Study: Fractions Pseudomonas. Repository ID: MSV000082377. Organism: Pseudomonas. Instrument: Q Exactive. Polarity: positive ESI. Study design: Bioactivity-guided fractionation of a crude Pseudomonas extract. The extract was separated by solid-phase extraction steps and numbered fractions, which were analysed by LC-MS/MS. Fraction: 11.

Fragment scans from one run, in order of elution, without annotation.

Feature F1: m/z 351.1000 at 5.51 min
m/z (Th), RA
351.1021, 100
333.0915, 96
276.0213, 4
263.0133, 7
250.0054, 31
151.0964, 6
89.0609, 5

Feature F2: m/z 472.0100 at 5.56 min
m/z (Th), RA
472.0098, 11
280.9695, 20
251.0133, 24
222.0040, 100
191.0397, 5
178.0319, 4

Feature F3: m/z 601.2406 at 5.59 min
m/z (Th), RA
601.2409, 69
471.0850, 9
365.0421, 7
331.1292, 6
291.0802, 6
272.9758, 7
172.0427, 100
124.1408, 5
112.0210, 43

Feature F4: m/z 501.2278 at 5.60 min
m/z (Th), RA
261.1846, 5
221.1532, 5
207.0586, 57
190.0319, 100
173.0705, 4
161.0707, 33

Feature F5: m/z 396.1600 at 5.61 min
m/z (Th), RA
396.1598, 100
364.1241, 13
362.1754, 10
277.1253, 11
260.1638, 10
254.0149, 2
253.0086, 2
252.0013, 1
244.1453, 10
231.1380, 1
193.0316, 4
192.0272, 1
190.0323, 4
176.0704, 7
175.0628, 1
173.0594, 9
161.0597, 2
160.0519, 2
138.0956, 1
137.0054, 22
120.0443, 12
111.1165, 2

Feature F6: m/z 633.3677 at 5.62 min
m/z (Th), RA
425.1971, 5
397.1657, 6
396.1624, 100
394.0674, 5
277.1253, 5
260.1636, 6
244.1458, 6
238.2160, 17
190.0318, 12
137.0054, 12
120.0444, 4

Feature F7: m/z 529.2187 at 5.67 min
m/z (Th), RA
511.1721, 50
483.2312, 14
201.1019, 100
188.0941, 66
173.0709, 15

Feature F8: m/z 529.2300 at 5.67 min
m/z (Th), RA
511.1716, 44
483.2299, 15
281.0051, 7
202.1097, 6
201.1020, 100
188.0943, 66
173.0705, 9

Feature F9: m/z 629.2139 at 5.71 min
m/z (Th), RA
611.2770, 10
517.1227, 25
499.1141, 100
302.2948, 8
191.0400, 8
190.0316, 43
152.8156, 7
80.9464, 5

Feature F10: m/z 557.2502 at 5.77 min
m/z (Th), RA
511.2626, 15
202.1098, 7
201.1020, 100
188.0942, 54
173.0706, 8

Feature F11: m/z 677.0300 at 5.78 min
m/z (Th), RA
659.0167, 24
528.3159, 4
472.0121, 29
436.0025, 6
280.9692, 24
251.0137, 35
222.0042, 100
206.0267, 40
190.0320, 5

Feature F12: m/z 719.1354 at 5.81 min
m/z (Th), RA
477.0050, 100
458.9946, 63
443.9720, 4
440.9845, 12
430.9999, 9
412.9886, 5
285.9653, 7
225.1274, 7
207.1171, 4
183.1165, 5

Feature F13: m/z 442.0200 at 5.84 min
m/z (Th), RA
442.0173, 100
426.9938, 61
307.9566, 11

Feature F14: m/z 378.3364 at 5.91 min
m/z (Th), RA
378.3370, 100
304.7759, 3
210.1489, 40

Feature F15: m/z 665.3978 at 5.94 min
m/z (Th), RA
424.1934, 9
389.2255, 5
373.2305, 100
275.1637, 63
222.0218, 6
206.0269, 9
205.0429, 13
190.0319, 7
186.2214, 38

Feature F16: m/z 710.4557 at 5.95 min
m/z (Th), RA
424.1946, 14
389.2255, 5
373.2305, 100
275.1636, 63
206.0267, 7
186.2215, 41

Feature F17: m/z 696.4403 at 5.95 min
m/z (Th), RA
373.2305, 100
275.1637, 47
206.0271, 4
186.2214, 50

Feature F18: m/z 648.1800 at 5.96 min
m/z (Th), RA
648.1843, 100
630.1730, 3
612.2079, 19
594.1972, 8
542.1293, 9
494.0806, 12
451.0301, 3
438.0222, 12
430.0782, 3
425.0141, 3
424.0077, 3
412.0068, 33
391.0560, 2
378.0460, 6
292.9704, 1
167.1068, 4
97.0283, 3

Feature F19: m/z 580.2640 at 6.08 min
m/z (Th), RA
427.2600, 6
359.2690, 39
275.0268, 5
274.0224, 6
239.2479, 100
222.2218, 5
121.0283, 13

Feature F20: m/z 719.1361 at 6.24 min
m/z (Th), RA
477.0057, 100
458.9950, 81
446.0367, 4
440.9820, 14
430.9999, 22
412.9922, 15
389.0110, 5
307.8900, 4
285.9649, 8
225.1286, 8
207.1156, 5
183.1172, 4

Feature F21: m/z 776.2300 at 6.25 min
m/z (Th), RA
445.1185, 7
429.0886, 25
373.0804, 7
371.1032, 27
359.0277, 73
355.0698, 100
343.0001, 5
341.0194, 6
329.3661, 4
303.0221, 4
299.0614, 88
289.2438, 5
285.0093, 55
281.0521, 17
268.9778, 9
239.0938, 5
225.0424, 30
223.0642, 32
186.7831, 4
167.0558, 30
149.0450, 6
92.9058, 5
91.0574, 62
